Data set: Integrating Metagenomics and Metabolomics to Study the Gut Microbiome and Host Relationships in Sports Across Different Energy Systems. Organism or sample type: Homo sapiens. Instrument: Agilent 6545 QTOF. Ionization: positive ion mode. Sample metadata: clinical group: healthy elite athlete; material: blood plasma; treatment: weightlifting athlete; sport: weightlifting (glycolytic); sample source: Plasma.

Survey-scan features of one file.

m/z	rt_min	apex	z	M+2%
1080.563	11.39	9.6e3	1	64
538.310	11.39	9.4e3	1	27
546.356	11.45	5.3e4	1	8
570.356	11.48	1.9e4	1	8
431.316	11.48	1.2e4	1	9
332.332	11.52	9.6e3	1	-
454.294	11.58	8.4e4	1	4
235.170	11.58	1.6e4	-	-
313.274	11.58	1.2e4	-	-
504.309	11.60	1.6e4	1	-
770.965	11.65	1.6e4	2	-
755.987	11.65	1.3e4	2	-
402.358	11.65	9.2e3	1	-
991.679	11.67	1.5e6	1	25
497.347	11.67	1.4e6	1	4
496.434	11.67	4.9e5	-	-
496.458	11.67	3.6e5	-	-
496.483	11.67	2.6e5	-	-
184.074	11.67	1.5e5	1	2
104.107	11.67	9.9e4	1	-
1041.689	11.67	9.3e4	1	18
478.330	11.67	4.0e4	1	-
1018.129	11.67	3.0e4	2	-
523.299	11.67	1.5e4	2	-
522.797	11.67	1.4e4	1	53
524.300	11.67	1.4e4	2	-
125.000	11.67	1.4e4	-	-
1029.630	11.67	1.3e4	1	25
258.111	11.67	1.2e4	-	-
770.465	11.67	1.0e4	-	-
599.441	11.67	8.9e3	1	-
546.357	11.68	2.1e5	1	6
1013.656	11.68	6.4e4	1	-
1002.657	11.68	1.9e4	2	-
518.323	11.70	1.2e5	1	-
1015.638	11.70	3.9e4	1	-
534.296	11.70	3.3e4	1	-
1044.585	11.70	2.3e4	1	24
595.259	11.70	1.5e4	1	-
538.309	11.70	1.2e4	1	19
1080.564	11.72	1.0e4	1	54
400.343	11.73	1.3e5	1	-
522.357	11.80	3.8e5	1	5
332.332	11.80	9.1e4	1	4
544.338	11.80	2.4e4	1	-
523.404	11.80	1.0e4	-	-
284.332	11.86	5.1e4	1	3
570.356	11.86	1.9e4	1	6
480.309	11.98	6.7e4	1	6
339.290	11.98	9.5e3	1	-
510.357	11.98	9.1e3	1	-
426.359	12.01	1.6e5	1	-
438.299	12.01	9.3e3	1	-
1043.706	12.05	1.7e5	1	18
482.362	12.05	1.4e5	1	4
544.338	12.05	1.4e5	1	9
104.107	12.05	5.9e4	1	-
184.074	12.05	3.8e4	1	-
1065.687	12.05	3.1e4	1	-
1067.667	12.05	2.6e4	1	21
504.345	12.05	1.5e4	1	8
1003.710	12.05	1.5e4	1	-
522.360	12.06	1.5e6	1	9
560.312	12.06	3.5e4	1	14
1096.617	12.06	1.2e4	1	31
621.274	12.06	1.1e4	1	-
480.346	12.10	1.3e5	1	-
399.251	12.19	1.8e4	1	6
233.191	12.23	2.9e4	1	-
572.372	12.24	1.4e4	1	-
510.356	12.26	5.3e4	1	5
326.379	12.36	1.1e5	1	3
101.060	12.38	9.9e3	-	-
508.377	12.41	4.8e4	1	-
510.357	12.43	1.1e5	1	6
548.372	12.46	4.0e4	1	6
223.064	12.54	2.0e4	1	-
149.046	12.54	9.1e3	-	-
281.051	12.56	1.0e4	-	-
225.043	12.56	8.7e3	-	-
243.175	12.57	1.5e4	1	-
762.559	12.59	1.5e4	1	19
383.205	12.61	1.5e4	1	-
149.024	12.62	2.6e5	1	1
121.029	12.62	2.9e4	1	-
129.019	12.62	2.8e4	1	-
185.081	12.62	2.5e4	1	-
718.532	12.62	2.1e4	1	10
744.591	12.62	1.6e4	1	27
259.155	12.62	1.1e4	-	-
361.223	12.62	1.1e4	1	-
301.142	12.62	9.7e3	1	-
111.008	12.62	9.3e3	-	-
758.571	12.64	3.2e5	1	-
782.571	12.64	3.2e5	1	-
786.602	12.64	1.5e5	1	15
784.585	12.64	1.4e5	1	-
760.585	12.64	1.3e5	1	11
808.586	12.64	3.5e4	1	-
810.601	12.64	3.0e4	1	-
794.607	12.64	2.7e4	1	-
768.590	12.64	2.4e4	1	-
756.555	12.64	2.2e4	1	-
766.575	12.64	2.1e4	1	-
703.577	12.64	2.0e4	1	-
812.616	12.64	1.7e4	1	18
729.592	12.64	1.3e4	1	29
770.605	12.64	1.2e4	1	-
742.576	12.64	1.2e4	1	-
834.602	12.64	9.5e3	1	-
785.648	12.64	9.3e3	-	-
811.669	12.64	8.7e3	1	-
705.591	12.64	8.7e3	1	-
674.506	12.66	2.3e4	1	12
630.480	12.69	2.7e4	1	7
586.453	12.72	2.6e4	1	8
542.427	12.76	2.5e4	1	8
498.401	12.79	2.7e4	1	5
339.196	12.80	2.1e4	1	-
430.390	12.82	5.0e4	1	5
454.374	12.82	2.0e4	1	-
410.348	12.82	9.9e3	1	-
349.296	12.84	1.1e4	-	-
393.322	12.84	9.8e3	1	-
428.374	12.85	4.5e4	1	-
854.584	12.87	9.9e3	1	18
360.363	12.90	3.4e4	1	-
810.558	12.90	2.4e4	1	19
524.373	12.92	5.3e5	1	5
184.074	12.92	5.7e4	1	-
546.354	12.92	4.4e4	1	5
766.532	12.94	3.1e4	1	-
722.506	12.97	3.7e4	1	12
678.479	13.02	4.7e4	1	9
634.453	13.05	4.6e4	1	9
590.427	13.10	4.2e4	1	8
482.325	13.12	6.1e4	1	5
546.400	13.13	3.3e4	-	-
502.374	13.17	2.2e4	1	8
458.348	13.18	1.1e4	1	-
525.377	13.22	1.0e6	1	3
1047.737	13.22	3.3e5	1	18
546.354	13.22	2.0e5	1	6
562.328	13.22	5.0e4	1	13
104.107	13.22	4.8e4	1	-
1069.719	13.22	4.7e4	1	26
184.073	13.22	4.3e4	-	-
526.423	13.22	2.1e4	-	-
1059.221	13.22	1.3e4	-	-
506.361	13.22	1.3e4	1	7
552.331	13.22	1.1e4	2	-
547.403	13.22	1.0e4	-	-
626.297	13.22	8.9e3	1	41
524.376	13.25	1.5e6	-	-
257.191	13.30	2.1e4	1	-
185.117	13.51	4.9e4	1	-
139.112	13.51	3.4e4	1	7
550.388	13.51	2.4e4	1	9
309.204	13.51	1.4e4	1	25
121.102	13.51	1.3e4	1	-
505.351	13.56	1.2e4	1	-
111.117	13.60	2.9e4	1	-
69.070	13.60	1.5e4	-	-
466.330	13.60	9.6e3	1	-
510.393	13.68	1.9e4	1	-
508.377	13.70	1.6e4	1	-
521.421	13.71	3.1e4	1	-
336.326	13.75	1.1e4	1	-
325.180	13.75	8.9e3	1	-
485.290	13.89	1.1e4	1	-
507.366	13.96	9.4e3	-	-
98.961	14.03	1.6e4	-	-
486.338	14.04	3.2e4	1	-
340.395	14.04	1.3e4	1	-
485.292	14.06	1.1e6	1	7
507.273	14.06	3.1e5	1	6
133.101	14.06	2.8e5	1	-
502.317	14.06	2.2e5	1	7
523.246	14.06	2.0e5	1	10
189.112	14.06	1.6e5	1	-
149.096	14.06	1.3e5	1	-
337.202	14.06	1.3e5	1	3
986.600	14.06	1.1e5	1	23
171.102	14.06	1.1e5	1	-
991.555	14.06	8.2e4	1	23
530.349	14.06	4.4e4	1	8
127.075	14.06	3.9e4	-	-
153.091	14.06	3.3e4	1	-
104.062	14.06	2.9e4	-	-
1007.529	14.06	2.9e4	1	-
111.081	14.06	2.3e4	-	-
351.181	14.06	2.1e4	1	-
516.333	14.06	2.0e4	1	-
319.190	14.06	1.9e4	1	-
105.070	14.06	1.8e4	-	-
467.280	14.06	1.6e4	1	-
85.065	14.06	1.4e4	-	-
147.081	14.06	1.2e4	-	-
103.054	14.06	9.5e3	-	-
118.086	14.08	1.2e4	-	-
